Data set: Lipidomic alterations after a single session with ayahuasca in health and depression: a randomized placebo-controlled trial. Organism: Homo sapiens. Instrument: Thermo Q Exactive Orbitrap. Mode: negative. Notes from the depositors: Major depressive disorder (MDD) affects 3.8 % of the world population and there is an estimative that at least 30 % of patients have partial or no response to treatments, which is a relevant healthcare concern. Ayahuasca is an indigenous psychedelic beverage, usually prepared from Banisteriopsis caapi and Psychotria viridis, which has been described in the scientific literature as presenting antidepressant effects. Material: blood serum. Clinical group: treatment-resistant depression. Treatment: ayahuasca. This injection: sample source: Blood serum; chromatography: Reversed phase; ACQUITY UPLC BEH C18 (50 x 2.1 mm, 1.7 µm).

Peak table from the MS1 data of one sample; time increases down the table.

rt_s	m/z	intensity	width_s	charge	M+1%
430	182.9885	7.5e4	8	-	-
430	185.0276	7.2e4	3	-	-
430	154.9440	6.8e4	4	-	-
430	311.2954	6.7e4	6	-	-
431	206.9805	7.3e4	9	-	-
431	391.3054	7.2e4	6	-	-
432	424.8563	1.1e5	108	-	-
432	391.3156	8.9e4	24	-	-
432	183.0330	7.8e4	23	-	-
432	381.3372	7.5e4	20	-	-
432	451.8751	6.7e4	9	-	-
433	345.1553	1.1e5	6	-	-
433	219.9990	7.9e4	24	-	-
434	130.9921	2.1e5	48	-	-
434	259.1552	8.4e4	17	-	-
434	286.9508	8.3e4	4	-	-
434	259.1187	7.1e4	20	-	-
435	125.0431	1.0e5	119	-	-
435	217.0907	9.5e4	10	-	-
435	845.6096	9.0e4	45	-	-
435	407.2823	8.2e4	12	-	-
435	257.2397	7.5e4	20	-	-
435	291.0075	8.0e4	5	-	-
435	389.1820	8.0e4	12	-	-
435	146.9739	6.8e4	8	-	-
436	217.0175	1.2e5	12	-	-
436	145.0870	8.8e4	23	-	-
436	183.0047	8.2e4	18	-	-
436	282.9482	7.2e4	18	-	-
436	539.3449	7.1e4	4	-	-
436	298.1567	6.9e4	4	-	-
437	580.3623	3.1e5	12	1	34
437	175.0975	9.9e4	24	-	-
437	146.9597	1.8e5	12	-	-
437	465.3350	1.2e5	18	-	-
437	334.9928	1.1e5	11	-	-
437	209.0043	9.9e4	122	-	-
437	325.3112	8.8e4	15	-	-
437	127.0765	8.5e4	3	-	-
438	140.9721	1.4e5	20	-	-
438	435.8609	9.0e4	17	-	-
438	412.8737	8.0e4	9	-	-
438	403.1970	7.1e4	23	-	-
439	434.9321	1.1e5	84	-	-
439	274.9622	9.5e4	24	-	-
439	141.0258	6.9e4	12	-	-
440	159.1026	8.2e4	54	-	-
440	429.2126	7.1e4	4	-	-
440	201.0306	6.8e4	9	-	-
441	188.9719	8.0e4	7	-	-
441	161.0455	6.9e4	4	-	-
442	372.8656	9.9e4	7	-	-
442	211.9313	7.5e4	22	-	-
443	423.3842	1.1e5	51	-	-
443	378.9848	8.4e4	12	-	-
443	229.0447	9.4e4	60	-	-
443	445.2431	8.0e4	27	-	-
443	171.0662	8.0e4	4	-	-
444	141.0627	1.3e5	12	-	-
444	457.9981	8.4e4	14	-	-
444	153.0921	7.4e4	12	-	-
445	141.0113	2.8e5	18	-	-
445	134.8650	1.9e5	26	-	-
445	178.9632	1.2e5	34	-	-
445	117.0557	7.6e4	8	-	-
445	165.0192	7.5e4	9	-	-
445	259.1189	6.9e4	7	-	-
446	223.7983	9.2e4	26	-	-
446	418.9128	8.3e4	18	-	-
446	176.9808	7.7e4	16	-	-
446	497.3154	8.3e4	8	-	-
446	391.3157	8.3e4	9	-	-
446	255.9604	7.6e4	10	-	-
446	213.1134	6.8e4	10	-	-
447	131.0713	1.2e5	31	-	-
447	508.3567	9.6e4	26	-	-
447	469.3118	8.6e4	15	-	-
447	221.8004	7.7e4	6	-	-
448	217.0175	1.1e5	21	-	-
448	215.1651	9.4e4	11	-	-
448	225.1494	7.3e4	6	-	-
448	543.2296	1.1e5	21	-	-
448	188.9718	1.0e5	11	-	-
448	334.9928	8.7e4	10	-	-
448	183.0047	7.8e4	19	-	-
449	420.2966	1.4e5	6	-	-
449	125.9001	1.3e5	26	-	-
449	280.2363	1.1e5	13	-	-
449	391.3057	8.9e4	13	-	-
449	282.2522	8.7e4	12	-	-
449	182.9885	8.2e4	7	-	-
449	415.1975	7.9e4	7	-	-
450	224.0232	1.0e5	21	-	-
450	149.0607	9.9e4	41	-	-
450	149.0094	9.1e4	20	-	-
450	283.1917	8.4e4	24	-	-
450	465.0400	8.3e4	23	-	-
450	336.9522	8.1e4	5	-	-
451	100.9336	7.5e4	32	-	-
451	141.0260	7.2e4	9	-	-
451	412.9505	8.3e4	7	-	-
451	204.0264	7.9e4	13	-	-
451	298.2466	7.2e4	6	-	-
451	412.8736	6.8e4	8	-	-
452	140.9862	1.0e5	22	-	-
452	286.9506	7.5e4	9	-	-
453	219.9991	8.5e4	8	-	-
454	301.1655	8.8e4	14	-	-
454	161.0455	7.4e4	17	-	-
454	333.1556	6.9e4	10	-	-
454	223.0279	7.1e4	18	-	-
454	301.0777	7.0e4	3	-	-
455	424.8565	1.0e5	25	-	-
455	245.1030	6.8e4	15	-	-
456	237.9505	8.8e4	30	-	-
456	597.2559	6.8e4	10	-	-
456	249.1497	7.7e4	19	-	-
457	141.0112	2.6e5	17	-	-
457	221.0666	1.7e5	9	-	-
457	142.9097	1.0e5	67	-	-
457	336.8938	1.0e5	25	-	-
457	225.1134	7.8e4	24	-	-
457	259.1187	6.8e4	6	-	-
458	356.9769	1.0e5	39	-	-
458	187.1340	8.7e4	35	-	-
458	331.1763	7.8e4	7	-	-
458	327.2541	7.7e4	16	-	-
458	154.9440	6.8e4	4	-	-
459	406.9359	7.9e4	7	-	-
460	218.9633	8.4e4	4	-	-
460	347.8784	8.0e4	12	-	-
460	435.8611	8.0e4	20	-	-
461	157.0058	1.4e5	11	-	-
461	330.9470	7.9e4	19	-	-
461	136.0166	6.8e4	4	-	-
462	465.2796	1.6e5	6	-	-
462	146.9600	1.5e5	11	-	-
462	451.8753	8.1e4	10	-	-
462	412.8739	7.0e4	8	-	-
462	213.1134	7.3e4	10	-	-
463	123.0564	6.9e4	14	-	-
464	285.2073	9.5e4	31	-	-
464	345.1553	8.5e4	6	-	-
464	445.2578	8.2e4	21	-	-
464	599.2146	6.9e4	7	-	-
465	125.9001	1.1e5	11	-	-
465	246.9942	1.1e5	59	-	-
465	116.0798	9.2e4	16	-	-
465	341.1963	8.2e4	9	-	-
466	283.1916	8.7e4	16	-	-
466	357.1918	8.1e4	51	-	-
466	169.1234	7.9e4	7	-	-
466	240.9454	7.1e4	12	-	-
467	434.9322	1.1e5	16	-	-
467	372.8655	9.9e4	20	-	-
467	139.0230	8.6e4	18	-	-
467	175.0975	8.2e4	11	-	-
468	229.1443	9.6e4	17	-	-
468	334.9928	9.1e4	15	-	-
468	333.1555	9.4e4	15	-	-
468	223.7984	7.0e4	9	-	-
468	227.0923	6.8e4	15	-	-
469	146.9599	1.2e5	13	-	-
469	433.2080	8.5e4	12	-	-
469	197.1183	8.3e4	7	-	-
469	261.1342	8.3e4	6	-	-
469	147.0133	6.9e4	39	-	-
470	140.9863	9.0e4	21	-	-
470	255.9606	8.9e4	18	-	-
470	145.0869	7.3e4	5	-	-
470	129.0193	1.0e5	24	-	-
470	316.9246	1.0e5	15	-	-
470	418.9130	8.9e4	13	-	-
470	257.1032	8.6e4	41	-	-
470	846.6169	8.2e4	5	-	-
471	470.2606	1.7e5	7	-	-
471	331.1763	1.1e5	13	-	-
471	216.9888	9.4e4	10	-	-
471	301.1293	8.6e4	23	-	-
471	315.1810	8.3e4	21	-	-
471	163.0765	7.4e4	10	-	-
472	467.2862	2.0e5	14	-	-
472	186.1136	1.0e5	61	-	-
472	410.1624	8.8e4	32	-	-
472	465.0468	8.5e4	5	-	-
472	257.2123	7.3e4	7	-	-
473	217.0129	1.8e5	10	-	-
473	352.9489	1.4e5	29	-	-
473	259.1188	1.1e5	13	-	-
473	356.9767	9.1e4	14	-	-
473	378.0590	8.8e4	5	-	-
473	319.0339	8.5e4	14	-	-
473	341.1963	8.2e4	7	-	-
473	406.9365	7.8e4	4	-	-
473	248.0800	1.5e5	24	-	-
473	572.8048	1.0e5	17	-	-
473	393.1711	9.4e4	11	-	-
473	229.0448	8.7e4	7	-	-
473	171.0200	8.0e4	12	-	-
474	347.8784	7.5e4	12	-	-
474	345.2281	6.8e4	10	-	-
475	202.0296	1.4e5	7	-	-
475	149.0095	9.6e4	9	-	-
475	544.2307	8.5e4	10	-	-
475	327.2541	7.4e4	3	-	-
476	155.1077	1.2e5	21	-	-
476	168.0302	1.2e5	30	-	-
476	389.1819	9.3e4	34	-	-
476	394.9811	8.9e4	10	-	-
476	171.0662	7.5e4	13	-	-
476	131.0614	7.8e4	11	-	-
476	403.1967	6.7e4	4	-	-
477	239.1288	1.4e5	13	-	-
477	433.2083	1.0e5	4	-	-
477	245.1031	8.6e4	7	-	-
477	175.0977	8.3e4	11	-	-
478	465.2798	4.3e5	7	-	-
478	141.0124	2.1e5	13	-	-
478	599.2152	1.4e5	18	-	-
478	512.8384	1.2e5	32	-	-
478	846.6180	1.0e5	4	-	-
478	182.9886	9.6e4	10	-	-
478	257.2395	8.6e4	15	-	-
478	381.0329	8.4e4	5	-	-
478	361.1869	7.8e4	9	-	-
479	141.0114	2.8e5	31	-	-
479	125.0431	1.3e5	29	-	-
479	173.1182	1.2e5	68	-	-
479	141.0920	1.1e5	10	-	-
479	371.2075	9.1e4	11	-	-
479	567.2242	3.0e5	66	-	-
479	186.1135	1.0e5	5	-	-
479	256.9581	7.6e4	10	-	-
480	241.1808	9.9e4	39	-	-
480	231.0874	8.9e4	13	-	-
481	112.0016	1.6e5	38	-	-
481	465.3612	1.3e5	5	-	-
481	287.0446	1.0e5	7	-	-
481	375.2028	9.8e4	6	-	-
481	459.2613	9.5e4	12	-	-
481	472.2842	7.9e4	7	-	-
482	323.2204	1.3e5	7	-	-
482	301.1656	1.3e5	17	-	-
482	241.1444	1.2e5	20	-	-
482	446.2605	9.7e4	6	-	-
482	122.0329	9.3e4	43	-	-
482	568.2257	1.7e5	16	-	-
482	125.9000	1.3e5	12	-	-
482	549.2594	1.1e5	28	-	-
483	624.2359	2.6e5	35	1	51
483	415.2333	1.7e5	16	-	-
483	440.2510	1.4e5	4	-	-
483	538.9993	1.2e5	5	-	-
483	127.0764	1.2e5	24	-	-
483	466.5768	1.1e5	5	-	-
483	588.3077	1.1e5	7	-	-
483	224.0231	9.5e4	14	-	-
484	597.2181	2.9e5	25	-	-
484	545.2864	1.5e5	5	-	-
484	234.9759	1.3e5	4	-	-
484	276.9429	1.3e5	18	-	-
484	221.0668	9.2e4	12	-	-
484	351.2207	2.1e5	60	-	-
484	327.2540	1.5e5	10	-	-
484	685.6001	1.5e5	17	-	-
484	113.0609	1.2e5	29	-	-
484	301.0776	1.2e5	30	-	-
484	471.2621	1.1e5	18	-	-
484	285.2073	1.1e5	9	-	-
484	415.1976	9.1e4	10	-	-
484	503.2862	8.8e4	4	-	-
485	569.2223	1.7e5	20	-	-
485	271.2281	1.6e5	18	-	-
485	343.1760	1.3e5	21	-	-
485	661.5501	1.3e5	12	-	-
485	227.0924	1.2e5	4	-	-
486	467.2863	3.9e5	7	-	-
486	461.2399	1.5e5	22	-	-
486	173.0455	1.4e5	22	-	-
486	597.2554	1.3e5	10	-	-
486	203.0295	1.3e5	9	-	-
486	475.2534	1.2e5	8	-	-
486	163.0400	9.4e4	18	-	-
486	383.2806	8.1e4	4	-	-
486	269.0133	6.7e4	9	-	-
487	465.0346	2.5e5	15	-	-
487	511.3299	1.7e5	15	-	-
487	868.6074	1.6e5	16	-	-
487	257.2396	1.5e5	17	-	-
487	157.0505	1.4e5	32	-	-
487	418.9135	1.2e5	14	-	-
487	681.5780	1.1e5	7	-	-
487	141.0120	3.1e5	10	-	-
487	660.5536	2.1e5	14	-	-
487	371.8684	1.5e5	10	-	-
487	604.2527	1.2e5	6	-	-
487	431.2281	1.1e5	40	-	-
487	413.2201	1.1e5	7	-	-
487	200.9451	1.0e5	9	-	-
487	452.0734	1.0e5	15	-	-
487	325.2007	8.6e4	7	-	-
487	116.6989	8.0e4	9	-	-
488	217.0159	1.9e5	8	-	-
488	224.9928	8.7e4	10	-	-
489	141.0921	1.3e5	9	-	-
490	345.1553	1.6e5	18	-	-
490	397.3318	1.4e5	25	-	-
490	186.1135	1.2e5	10	-	-
490	187.1339	1.1e5	18	-	-
490	446.2606	1.1e5	4	-	-
491	227.1289	1.3e5	7	-	-
491	301.1654	1.2e5	9	-	-
491	445.2428	1.1e5	26	-	-
491	691.5598	1.0e5	9	-	-
491	313.1297	9.4e4	5	-	-
492	516.3009	1.8e5	9	-	-
492	466.4336	1.6e5	9	-	-
492	438.2776	1.5e5	25	-	-
492	396.9834	1.0e5	8	-	-
493	816.5761	3.6e5	34	-	-
493	548.2574	3.6e5	43	-	-
493	389.0765	2.5e5	26	-	-
493	790.6163	1.7e5	10	-	-
493	355.9778	1.4e5	7	-	-
493	127.9965	1.3e5	5	-	-
493	155.1077	1.2e5	10	-	-
493	224.0234	1.0e5	7	-	-
493	137.0275	4.2e5	17	-	-
493	522.2385	2.6e5	59	-	-
493	563.2750	1.9e5	17	-	-
493	857.5183	1.7e5	3	-	-
493	252.9787	1.5e5	7	-	-
493	423.2602	1.5e5	7	-	-
493	327.2541	1.4e5	6	-	-
493	271.1190	1.4e5	7	-	-
493	475.2535	1.3e5	14	-	-
493	255.1239	1.2e5	8	-	-
493	116.0798	1.1e5	19	-	-
494	159.1025	1.7e5	9	-	-
494	211.1340	1.7e5	37	-	-
494	203.0294	1.6e5	11	-	-
494	298.2469	1.6e5	17	-	-
494	434.9330	1.5e5	12	-	-
494	561.4513	1.3e5	8	-	-
495	407.2650	3.0e5	45	-	-
495	361.1867	1.6e5	7	-	-
495	229.1444	1.3e5	13	-	-
495	465.5826	3.7e5	23	-	-
495	381.3377	3.4e5	7	-	-
495	280.2363	2.0e5	22	-	-
495	641.2601	1.9e5	5	-	-
495	200.1738	1.7e5	25	-	-
495	118.9182	1.7e5	28	-	-
495	371.1700	1.6e5	9	-	-
495	407.1866	1.3e5	29	-	-
495	448.2909	1.2e5	5	-	-
495	216.0042	1.2e5	4	-	-
495	239.0945	9.8e4	8	-	-
495	305.1603	9.4e4	6	-	-
496	217.0138	2.8e5	23	-	-
496	763.5878	2.0e5	9	-	-
496	598.2198	1.5e5	21	-	-
496	141.0613	1.5e5	16	-	-
496	535.4710	1.4e5	7	-	-
496	256.9461	1.1e5	6	-	-
497	239.1289	1.4e5	12	-	-
498	242.2207	3.3e5	31	-	-
498	833.5194	2.5e5	4	-	-
498	387.2032	1.8e5	25	-	-
498	532.2866	1.7e5	22	-	-
498	299.1497	2.0e5	38	-	-
498	472.2837	1.7e5	8	-	-
498	273.1344	1.7e5	18	-	-
498	466.5781	1.2e5	8	-	-
499	101.0608	2.1e5	45	-	-
499	474.8526	1.7e5	12	-	-
499	146.9691	1.7e5	24	-	-
499	588.3065	1.6e5	20	-	-
499	592.3220	1.5e5	9	-	-
499	621.2997	1.4e5	6	-	-
499	275.0262	1.1e5	11	-	-
499	378.0591	1.1e5	7	-	-
500	465.0473	3.3e5	7	-	-
500	648.5139	2.1e5	10	-	-
500	411.3484	1.8e5	38	-	-
500	446.2601	1.5e5	6	-	-
500	418.9136	1.4e5	6	-	-
500	241.1809	9.8e4	7	-	-
500	173.1181	1.9e5	21	-	-
500	375.1661	1.8e5	9	-	-
500	234.9753	1.2e5	5	-	-
500	157.0505	1.2e5	9	-	-
500	162.0196	1.2e5	9	-	-
500	448.9968	1.1e5	7	-	-
500	127.9962	1.0e5	5	-	-
501	215.1289	1.9e5	28	-	-
501	183.0329	1.7e5	26	-	-
501	125.0431	1.5e5	4	-	-
501	495.3175	1.4e5	8	-	-
501	461.2404	1.2e5	5	-	-
